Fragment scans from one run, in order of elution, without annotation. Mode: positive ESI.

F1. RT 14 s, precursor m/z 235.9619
Vs (>70%): 177.061
S (30-70%): 120.003	169.986	177.024
M (10-30%): 80.948	100.917
W (<10%): 82.945	98.919	140.068	178.065

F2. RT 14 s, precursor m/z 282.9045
Vs (>70%): 80.948
S (30-70%): 164.029
M (10-30%): 82.945	90.977	96.922	98.919	104.993	120.003	150.077	226.045

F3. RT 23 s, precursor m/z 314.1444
Vs (>70%): 137.046
S (30-70%): 80.948
M (10-30%): 82.945	149.059
W (<10%): 138.049	198.862	214.836

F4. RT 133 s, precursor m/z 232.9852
Vs (>70%): 153.029	232.985
M (10-30%): 125.936
W (<10%): 110.076	113.964	154.032	164.920	197.177

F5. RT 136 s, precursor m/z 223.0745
Vs (>70%): 113.964	141.959
S (30-70%): 155.975	159.969	200.972
M (10-30%): 131.974	137.964	156.982	165.055	177.956

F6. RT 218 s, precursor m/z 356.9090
Vs (>70%): 90.977
S (30-70%): 220.934
M (10-30%): 288.921
W (<10%): 80.948	96.922	141.128	164.920	208.064	229.144	288.208

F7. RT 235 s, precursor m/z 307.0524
Vs (>70%): 307.052
M (10-30%): 263.063
W (<10%): 69.009	80.948	90.977	91.942	180.997	261.878	264.065	292.872

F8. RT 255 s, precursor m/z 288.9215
Vs (>70%): 90.977
S (30-70%): 220.934
W (<10%): 164.920

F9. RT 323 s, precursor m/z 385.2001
Vs (>70%): 133.065
S (30-70%): 90.977
M (10-30%): 80.948	317.206
W (<10%): 134.068	157.067	281.069	350.854	378.404

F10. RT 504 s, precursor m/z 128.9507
Vs (>70%): 87.004	113.964
M (10-30%): 96.010
W (<10%): 77.999	86.007	111.968

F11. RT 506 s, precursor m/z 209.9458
Vs (>70%): 84.960	146.030
M (10-30%): 64.016	80.948	88.953	102.971	125.986	143.997	145.000	151.039

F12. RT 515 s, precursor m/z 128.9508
Vs (>70%): 87.004	113.964
M (10-30%): 96.010
W (<10%): 77.999	86.007	111.969

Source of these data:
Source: Homo sapiens
Acquired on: Q Exactive
Study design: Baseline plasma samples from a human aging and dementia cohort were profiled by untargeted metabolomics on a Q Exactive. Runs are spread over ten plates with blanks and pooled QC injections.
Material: blood plasma
Title: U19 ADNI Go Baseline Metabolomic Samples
